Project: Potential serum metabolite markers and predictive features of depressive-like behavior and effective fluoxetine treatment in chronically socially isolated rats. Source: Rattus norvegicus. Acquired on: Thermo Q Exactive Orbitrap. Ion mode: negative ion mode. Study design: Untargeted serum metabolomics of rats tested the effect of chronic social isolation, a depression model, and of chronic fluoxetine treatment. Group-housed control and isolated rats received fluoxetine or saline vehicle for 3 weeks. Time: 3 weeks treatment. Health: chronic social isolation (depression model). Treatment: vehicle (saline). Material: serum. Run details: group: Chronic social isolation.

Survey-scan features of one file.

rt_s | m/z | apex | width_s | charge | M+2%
215 | 143.072 | 6.5e4 | 16 | - | -
215 | 150.999 | 6.4e4 | 81 | - | -
218 | 287.058 | 5.9e5 | 13 | - | -
218 | 118.905 | 5.4e5 | 22 | - | -
218 | 91.004 | 5.4e5 | 26 | - | -
218 | 116.908 | 5.4e5 | 22 | - | -
218 | 86.000 | 5.2e5 | 26 | - | -
218 | 134.896 | 5.0e5 | 22 | - | -
218 | 89.028 | 4.5e5 | 39 | - | -
218 | 257.041 | 3.9e5 | 10 | - | -
218 | 456.952 | 2.6e5 | 19 | - | -
218 | 135.028 | 1.2e5 | 19 | - | -
218 | 155.875 | 1.2e5 | 39 | - | -
218 | 162.983 | 6.7e4 | 42 | - | -
222 | 146.047 | 5.6e5 | 19 | - | -
222 | 289.002 | 1.7e5 | 20 | - | -
222 | 317.068 | 6.0e4 | 13 | - | -
225 | 133.052 | 2.6e5 | 16 | - | -
225 | 150.033 | 2.1e4 | 13 | - | -
225 | 199.038 | 1.4e4 | 13 | - | -
228 | 185.023 | 5.6e5 | 16 | - | -
228 | 239.077 | 2.5e5 | 16 | - | -
228 | 187.020 | 1.8e5 | 13 | - | -
228 | 230.013 | 1.7e5 | 26 | - | -
228 | 116.037 | 1.7e5 | 16 | - | -
228 | 301.959 | 1.3e5 | 13 | - | -
228 | 181.018 | 1.2e5 | 23 | - | -
228 | 197.809 | 1.1e5 | 20 | - | -
228 | 190.019 | 9.7e4 | 20 | - | -
228 | 74.025 | 9.7e4 | 16 | - | -
228 | 98.026 | 5.7e4 | 13 | - | -
228 | 297.119 | 4.5e4 | 13 | - | -
228 | 84.046 | 3.6e4 | 13 | - | -
228 | 233.013 | 3.3e4 | 23 | - | -
228 | 307.140 | 2.3e4 | 20 | - | -
228 | 389.145 | 1.6e4 | 13 | - | -
228 | 191.057 | 1.2e4 | 26 | - | -
231 | 203.998 | 4.8e5 | 23 | 1 | 4
231 | 212.042 | 3.0e5 | 16 | - | -
231 | 132.869 | 2.2e5 | 36 | - | -
231 | 257.078 | 9.9e4 | 13 | - | -
231 | 144.068 | 6.7e4 | 16 | - | -
231 | 252.036 | 3.0e4 | 16 | - | -
231 | 170.047 | 2.6e4 | 16 | - | -
231 | 122.001 | 2.4e4 | 23 | - | -
231 | 124.042 | 2.0e4 | 16 | - | -
231 | 88.005 | 1.7e4 | 39 | - | -
231 | 275.113 | 1.0e4 | 29 | - | -
235 | 209.042 | 5.1e5 | 16 | 1 | -
235 | 186.046 | 4.6e5 | 42 | - | -
235 | 124.985 | 4.2e5 | 13 | - | -
235 | 277.073 | 2.4e5 | 23 | 1 | -
235 | 244.063 | 1.7e5 | 16 | - | -
235 | 307.084 | 1.4e5 | 16 | - | -
235 | 89.003 | 7.7e4 | 20 | - | -
235 | 248.922 | 6.0e4 | 23 | - | -
235 | 276.077 | 5.9e4 | 23 | - | -
235 | 274.074 | 5.4e4 | 16 | - | -
235 | 357.083 | 5.3e4 | 16 | - | -
235 | 248.077 | 5.1e4 | 16 | - | -
235 | 251.052 | 4.9e4 | 13 | - | -
235 | 243.067 | 4.7e4 | 16 | - | -
235 | 197.046 | 3.9e4 | 10 | - | -
235 | 173.027 | 3.8e4 | 23 | - | -
235 | 304.084 | 3.7e4 | 13 | - | -
235 | 261.078 | 3.4e4 | 23 | - | -
235 | 122.896 | 3.0e4 | 23 | - | -
235 | 281.087 | 2.8e4 | 16 | - | -
235 | 320.073 | 2.8e4 | 13 | - | -
235 | 253.014 | 2.0e4 | 16 | - | -
235 | 167.024 | 1.8e4 | 13 | - | -
235 | 114.026 | 1.7e4 | 39 | - | -
235 | 145.925 | 1.5e4 | 26 | - | -
235 | 203.038 | 1.2e4 | 33 | - | -
235 | 174.003 | 1.2e4 | 36 | - | -
235 | 232.083 | 9.6e3 | 23 | - | -
238 | 265.068 | 4.4e5 | 13 | - | -
238 | 88.041 | 3.7e5 | 13 | 1 | -
238 | 131.047 | 3.1e5 | 16 | - | -
238 | 202.073 | 8.4e4 | 13 | - | -
238 | 214.881 | 6.0e4 | 23 | - | -
238 | 85.030 | 5.9e4 | 16 | - | -
238 | 204.088 | 4.7e4 | 20 | - | -
238 | 284.089 | 4.4e4 | 13 | - | -
238 | 298.078 | 4.0e4 | 13 | - | -
238 | 61.975 | 3.6e4 | 16 | - | -
238 | 306.088 | 3.5e4 | 20 | - | -
238 | 159.888 | 2.9e4 | 16 | - | -
238 | 439.225 | 2.7e4 | 13 | - | -
238 | 420.078 | 2.7e4 | 16 | - | -
238 | 216.877 | 2.3e4 | 19 | - | -
238 | 360.057 | 2.3e4 | 16 | - | -
238 | 132.031 | 1.8e4 | 23 | - | -
238 | 89.038 | 1.8e4 | 29 | - | -
238 | 89.008 | 1.7e4 | 16 | - | -
238 | 297.061 | 1.6e4 | 46 | - | -
238 | 292.086 | 1.5e4 | 26 | - | -
238 | 370.135 | 1.5e4 | 16 | - | -
238 | 288.975 | 1.4e4 | 16 | - | -
241 | 194.042 | 3.5e5 | 16 | - | -
241 | 246.067 | 2.4e5 | 23 | - | -
241 | 216.057 | 2.3e5 | 62 | 1 | -
241 | 347.084 | 1.9e5 | 13 | - | -
241 | 233.084 | 1.2e5 | 13 | - | -
241 | 137.037 | 8.9e4 | 13 | - | -
241 | 162.941 | 6.4e4 | 19 | - | -
241 | 408.151 | 4.3e4 | 19 | - | -
241 | 295.082 | 3.4e4 | 13 | - | -
241 | 321.101 | 2.7e4 | 19 | - | -
241 | 231.068 | 2.7e4 | 26 | - | -
241 | 231.944 | 2.6e4 | 16 | - | -
241 | 210.026 | 2.5e4 | 13 | - | -
241 | 349.136 | 2.4e4 | 10 | - | -
241 | 305.068 | 2.2e4 | 26 | - | -
241 | 180.013 | 2.0e4 | 19 | - | -
241 | 223.009 | 1.9e4 | 36 | - | -
241 | 114.021 | 1.8e4 | 56 | - | -
241 | 237.037 | 1.8e4 | 23 | - | -
241 | 258.062 | 1.8e4 | 39 | - | -
241 | 161.886 | 1.5e4 | 16 | - | -
241 | 110.026 | 1.5e4 | 43 | - | -
241 | 642.387 | 1.3e4 | 16 | - | -
241 | 291.089 | 1.1e4 | 23 | - | -
241 | 187.943 | 1.0e4 | 43 | - | -
244 | 241.899 | 2.5e5 | 16 | - | -
244 | 160.041 | 1.5e5 | 23 | - | -
244 | 243.899 | 1.3e5 | 19 | - | -
244 | 118.905 | 1.3e5 | 16 | - | -
244 | 62.985 | 1.3e5 | 16 | - | -
244 | 115.922 | 1.2e5 | 95 | - | -
244 | 161.915 | 9.6e4 | 13 | - | -
244 | 89.047 | 8.5e4 | 49 | - | -
244 | 286.141 | 8.4e4 | 16 | - | -
244 | 372.178 | 6.0e4 | 23 | 1 | -
244 | 240.902 | 5.9e4 | 16 | - | -
244 | 242.034 | 5.3e4 | 13 | - | -
244 | 245.895 | 4.9e4 | 16 | - | -
244 | 103.921 | 4.7e4 | 16 | - | -
244 | 324.975 | 4.1e4 | 13 | - | -
244 | 277.056 | 3.8e4 | 13 | - | -
244 | 195.907 | 3.8e4 | 16 | - | -
244 | 378.032 | 3.7e4 | 13 | - | -
244 | 275.016 | 3.2e4 | 16 | - | -
244 | 194.050 | 2.1e4 | 19 | - | -
244 | 186.907 | 2.1e4 | 13 | - | -
244 | 886.553 | 1.9e4 | 56 | - | -
244 | 116.922 | 1.6e4 | 66 | - | -
244 | 468.208 | 1.6e4 | 16 | - | -
244 | 291.065 | 9.4e3 | 16 | - | -
248 | 346.078 | 1.9e5 | 16 | - | -
248 | 250.076 | 5.0e4 | 19 | - | -
248 | 61.976 | 4.9e4 | 10 | - | -
248 | 181.996 | 4.9e4 | 19 | - | -
248 | 255.018 | 3.7e4 | 13 | - | -
248 | 225.008 | 3.5e4 | 13 | - | -
248 | 225.044 | 2.8e4 | 19 | - | -
248 | 419.257 | 2.3e4 | 19 | - | -
248 | 291.018 | 2.2e4 | 16 | - | -
248 | 239.052 | 2.1e4 | 16 | - | -
248 | 482.252 | 1.4e4 | 13 | - | -
251 | 220.047 | 2.1e5 | 33 | 1 | -
251 | 241.977 | 1.1e5 | 13 | - | -
251 | 583.267 | 4.9e4 | 33 | - | -
251 | 375.087 | 4.8e4 | 19 | - | -
251 | 343.969 | 3.0e4 | 26 | - | -
251 | 341.081 | 2.1e4 | 26 | - | -
251 | 366.068 | 1.6e4 | 16 | - | -
254 | 283.082 | 4.1e5 | 20 | 1 | -
254 | 135.046 | 1.7e5 | 16 | - | -
254 | 179.036 | 1.6e5 | 26 | 1 | -
254 | 258.008 | 3.1e4 | 16 | - | -
254 | 172.062 | 2.2e4 | 20 | - | -
254 | 347.038 | 2.1e4 | 13 | - | -
254 | 215.068 | 1.7e4 | 16 | - | -
254 | 415.225 | 1.6e4 | 20 | - | -
254 | 318.064 | 1.4e4 | 26 | - | -
254 | 232.008 | 1.2e4 | 33 | - | -
254 | 353.200 | 1.1e4 | 33 | - | -
257 | 185.023 | 2.7e5 | 16 | - | -
257 | 71.014 | 9.5e4 | 26 | - | -
257 | 187.020 | 8.6e4 | 16 | - | -
257 | 101.025 | 6.6e4 | 23 | - | -
257 | 239.077 | 6.1e4 | 20 | - | -
257 | 258.997 | 3.9e4 | 16 | - | -
257 | 609.364 | 3.1e4 | 20 | 1 | -
257 | 391.226 | 2.9e4 | 16 | - | -
257 | 119.948 | 2.6e4 | 20 | - | -
257 | 121.040 | 2.5e4 | 36 | - | -
257 | 260.023 | 2.5e4 | 16 | - | -
257 | 173.987 | 2.5e4 | 16 | - | -
257 | 135.028 | 2.5e4 | 20 | - | -
257 | 119.041 | 2.1e4 | 17 | - | -
257 | 189.859 | 1.9e4 | 69 | - | -
257 | 92.929 | 1.7e4 | 17 | - | -
257 | 87.012 | 1.5e4 | 30 | - | -
257 | 221.013 | 1.5e4 | 46 | - | -
257 | 158.047 | 1.4e4 | 33 | - | -
257 | 173.083 | 1.3e4 | 16 | - | -
257 | 132.050 | 1.0e4 | 13 | - | -
257 | 217.072 | 8.0e3 | 16 | - | -
261 | 129.021 | 1.6e5 | 86 | 1 | -
261 | 512.268 | 1.3e5 | 20 | 1 | -
261 | 303.072 | 9.0e4 | 23 | - | -
261 | 716.279 | 8.8e4 | 17 | - | -
261 | 218.997 | 5.0e4 | 17 | - | -
261 | 314.082 | 4.4e4 | 16 | - | -
261 | 245.047 | 4.3e4 | 49 | - | -
261 | 166.052 | 3.5e4 | 69 | - | -
261 | 301.959 | 3.1e4 | 13 | - | -
261 | 198.041 | 3.0e4 | 16 | - | -
261 | 341.118 | 2.2e4 | 13 | - | -
261 | 343.140 | 2.1e4 | 17 | - | -
261 | 176.994 | 1.7e4 | 17 | - | -
261 | 194.046 | 1.6e4 | 40 | - | -
261 | 180.017 | 1.5e4 | 13 | - | -
261 | 400.098 | 1.4e4 | 17 | - | -
261 | 159.031 | 1.3e4 | 20 | - | -
261 | 309.011 | 1.2e4 | 16 | - | -
261 | 195.060 | 1.2e4 | 20 | - | -
261 | 122.900 | 9.8e3 | 23 | - | -
261 | 251.004 | 9.5e3 | 26 | - | -
261 | 232.932 | 9.4e3 | 17 | - | -
264 | 145.078 | 2.3e5 | 20 | 1 | -
264 | 118.905 | 1.8e5 | 66 | - | -
264 | 155.003 | 1.5e5 | 20 | - | -
264 | 133.052 | 1.2e5 | 23 | - | -
264 | 137.026 | 1.1e5 | 23 | - | -
264 | 251.086 | 1.0e5 | 20 | - | -
264 | 140.011 | 9.1e4 | 13 | - | -
264 | 142.052 | 5.2e4 | 20 | - | -
264 | 138.032 | 4.1e4 | 56 | - | -
264 | 231.099 | 3.8e4 | 20 | - | -
264 | 317.070 | 3.5e4 | 20 | - | -
264 | 238.963 | 2.5e4 | 13 | - | -
267 | 122.977 | 2.6e5 | 53 | 1 | -
267 | 227.998 | 2.4e5 | 17 | 1 | -
267 | 711.300 | 1.5e5 | 17 | 1 | -
267 | 335.135 | 8.5e4 | 23 | 1 | -
267 | 545.060 | 7.6e4 | 13 | - | -
267 | 297.119 | 7.5e4 | 13 | - | -
267 | 377.145 | 4.4e4 | 20 | - | -
267 | 398.101 | 4.4e4 | 50 | - | -
267 | 451.972 | 3.9e4 | 13 | - | -
267 | 287.090 | 3.7e4 | 17 | - | -
267 | 488.976 | 2.9e4 | 17 | - | -
267 | 733.281 | 2.9e4 | 10 | - | -
267 | 303.018 | 2.5e4 | 23 | - | -
267 | 425.089 | 2.5e4 | 13 | - | -
267 | 245.114 | 2.5e4 | 23 | - | -
267 | 236.096 | 1.3e4 | 13 | - | -
267 | 126.032 | 8.1e3 | 29 | - | -
271 | 390.068 | 2.9e5 | 20 | 1 | -
271 | 176.057 | 2.1e5 | 23 | 1 | -
271 | 246.008 | 1.2e5 | 20 | - | -
271 | 363.049 | 9.3e4 | 20 | - | -
271 | 199.039 | 8.1e4 | 40 | - | -
271 | 151.041 | 7.7e4 | 20 | - | -
271 | 429.991 | 5.5e4 | 13 | - | -
271 | 405.213 | 4.0e4 | 69 | 1 | -
271 | 503.104 | 3.9e4 | 13 | - | -
271 | 581.333 | 2.7e4 | 20 | - | -
271 | 270.109 | 2.5e4 | 27 | - | -
271 | 365.046 | 2.3e4 | 23 | - | -
271 | 451.055 | 1.9e4 | 13 | - | -
271 | 447.114 | 1.8e4 | 17 | - | -
271 | 181.019 | 1.3e4 | 17 | - | -
274 | 79.957 | 8.7e4 | 13 | - | -
274 | 209.067 | 6.1e4 | 43 | - | -
274 | 548.144 | 4.8e4 | 20 | - | -
274 | 677.106 | 4.0e4 | 13 | - | -
274 | 483.119 | 3.9e4 | 13 | - | -
274 | 267.072 | 3.8e4 | 23 | - | -
274 | 409.023 | 3.4e4 | 23 | - | -
274 | 389.066 | 2.8e4 | 17 | - | -
274 | 201.035 | 2.6e4 | 46 | - | -
274 | 276.018 | 2.3e4 | 20 | - | -
274 | 211.029 | 2.0e4 | 20 | - | -
274 | 398.936 | 1.9e4 | 23 | - | -
274 | 590.155 | 1.9e4 | 20 | - | -
274 | 168.837 | 1.8e4 | 23 | - | -
274 | 173.046 | 1.1e4 | 26 | - | -
274 | 68.996 | 8.3e3 | 70 | - | -
277 | 655.048 | 2.1e5 | 17 | 1 | 14
277 | 132.047 | 1.9e5 | 17 | - | -
277 | 709.284 | 1.1e5 | 20 | 1 | -
277 | 162.840 | 1.1e5 | 30 | - | -
277 | 160.843 | 1.1e5 | 23 | - | -
277 | 638.022 | 7.1e4 | 17 | - | -
277 | 205.072 | 6.7e4 | 17 | - | -
277 | 677.030 | 6.1e4 | 17 | 1 | -
277 | 135.896 | 3.4e4 | 40 | - | -
277 | 491.080 | 3.2e4 | 17 | - | -
277 | 718.522 | 2.7e4 | 23 | - | -
277 | 660.005 | 2.4e4 | 17 | - | -
277 | 145.015 | 2.1e4 | 30 | - | -
277 | 167.838 | 2.0e4 | 27 | - | -
277 | 169.835 | 2.0e4 | 27 | - | -
277 | 170.834 | 2.0e4 | 30 | - | -
277 | 360.040 | 1.9e4 | 17 | - | -
277 | 101.935 | 1.9e4 | 148 | - | -
277 | 278.070 | 1.8e4 | 33 | - | -
277 | 618.224 | 1.8e4 | 27 | - | -
277 | 134.899 | 1.6e4 | 17 | - | -
277 | 80.964 | 1.4e4 | 17 | - | -
277 | 127.016 | 1.1e4 | 46 | - | -
277 | 257.819 | 1.1e4 | 27 | - | -
281 | 229.977 | 5.8e5 | 20 | 1 | 5
281 | 291.959 | 4.0e5 | 17 | 1 | 9
281 | 446.994 | 3.6e5 | 27 | 1 | 8
281 | 134.896 | 3.0e5 | 33 | - | -
281 | 496.274 | 2.8e5 | 30 | 1 | -
281 | 442.038 | 2.3e5 | 17 | 1 | -
281 | 211.993 | 2.3e5 | 23 | - | -
281 | 211.995 | 1.9e5 | 23 | - | -
281 | 388.034 | 1.1e5 | 20 | 1 | -
281 | 211.989 | 1.1e5 | 17 | - | -
281 | 136.893 | 9.8e4 | 33 | - | -
281 | 212.020 | 5.1e4 | 13 | - | -
281 | 152.036 | 4.8e4 | 23 | - | -
281 | 80.966 | 4.6e4 | 20 | - | -
281 | 89.016 | 4.4e4 | 40 | - | -
281 | 470.069 | 4.0e4 | 20 | - | -
281 | 345.055 | 3.6e4 | 20 | - | -
281 | 462.967 | 3.5e4 | 27 | - | -
281 | 164.837 | 3.3e4 | 27 | - | -
281 | 211.968 | 3.2e4 | 13 | - | -
281 | 327.045 | 2.9e4 | 17 | - | -
281 | 150.021 | 2.8e4 | 17 | - | -
281 | 442.986 | 2.8e4 | 13 | - | -
281 | 310.115 | 2.4e4 | 17 | - | -
281 | 794.344 | 2.2e4 | 13 | - | -
281 | 347.985 | 2.1e4 | 20 | - | -
281 | 273.042 | 1.9e4 | 152 | - | -
281 | 541.160 | 1.8e4 | 13 | - | -
281 | 210.995 | 1.7e4 | 17 | - | -
281 | 132.901 | 1.6e4 | 30 | - | -
281 | 137.906 | 1.1e4 | 40 | - | -
284 | 112.987 | 5.7e5 | 40 | - | -
284 | 197.809 | 9.0e4 | 73 | - | -
284 | 79.957 | 8.3e4 | 23 | - | -
284 | 108.047 | 7.9e4 | 20 | - | -
284 | 445.001 | 5.1e4 | 20 | - | -
284 | 199.806 | 5.0e4 | 73 | - | -
284 | 279.989 | 4.2e4 | 27 | - | -
284 | 115.016 | 3.9e4 | 20 | - | -
284 | 79.955 | 3.7e4 | 27 | - | -
284 | 329.103 | 2.1e4 | 20 | - | -
284 | 201.803 | 1.3e4 | 129 | - | -
287 | 137.037 | 4.5e5 | 13 | - | -
287 | 563.055 | 3.1e5 | 17 | 1 | -
287 | 93.047 | 4.8e4 | 17 | - | -
287 | 269.961 | 4.8e4 | 33 | - | -
287 | 242.013 | 3.2e4 | 30 | - | -
287 | 466.983 | 2.8e4 | 17 | - | -
287 | 276.985 | 2.0e4 | 23 | - | -
287 | 271.958 | 1.8e4 | 27 | - | -
287 | 179.884 | 1.4e4 | 30 | - | -
291 | 296.980 | 9.1e4 | 17 | - | -
291 | 299.077 | 5.9e4 | 20 | - | -
291 | 410.016 | 5.5e4 | 17 | - | -
291 | 387.050 | 3.8e4 | 13 | - | -
291 | 244.028 | 3.7e4 | 17 | - | -
291 | 106.982 | 1.7e4 | 13 | - | -
294 | 126.937 | 2.5e5 | 63 | - | -
294 | 218.067 | 2.3e5 | 17 | - | -
294 | 134.048 | 1.4e5 | 10 | - | -
294 | 173.058 | 1.0e5 | 17 | - | -
294 | 246.992 | 5.9e4 | 20 | - | -
294 | 531.151 | 3.0e4 | 17 | - | -
294 | 293.124 | 3.0e4 | 40 | - | -
294 | 512.269 | 2.4e4 | 27 | - | -
294 | 567.317 | 2.1e4 | 17 | - | -
294 | 253.093 | 2.0e4 | 40 | - | -
294 | 375.194 | 1.7e4 | 17 | - | -
294 | 154.997 | 1.0e4 | 30 | - | -
294 | 185.057 | 9.2e3 | 20 | - | -
297 | 358.955 | 2.5e4 | 17 | - | -
297 | 400.098 | 1.2e4 | 30 | - | -
301 | 254.993 | 8.5e4 | 23 | - | -
301 | 89.034 | 4.2e4 | 23 | - | -
301 | 220.977 | 4.0e4 | 20 | - | -
301 | 259.018 | 3.8e4 | 20 | - | -
301 | 175.017 | 2.7e4 | 33 | - | -
301 | 489.973 | 1.9e4 | 20 | - | -
301 | 94.006 | 1.6e4 | 96 | - | -
301 | 204.013 | 1.4e4 | 33 | - | -
301 | 116.008 | 1.3e4 | 40 | - | -
301 | 175.062 | 1.0e4 | 23 | - | -
304 | 195.052 | 2.3e5 | 33 | 1 | -
304 | 323.071 | 1.6e5 | 20 | 1 | -
304 | 71.014 | 1.4e5 | 23 | - | -
304 | 176.018 | 1.2e5 | 20 | - | -
304 | 130.052 | 9.5e4 | 33 | - | -
304 | 188.003 | 8.0e4 | 20 | - | -
304 | 63.747 | 7.8e4 | 23 | - | -
304 | 260.002 | 6.8e4 | 36 | 1 | -
304 | 553.301 | 4.5e4 | 20 | - | -
304 | 212.042 | 4.5e4 | 23 | - | -
304 | 248.077 | 3.7e4 | 30 | - | -
304 | 527.996 | 3.4e4 | 13 | - | -
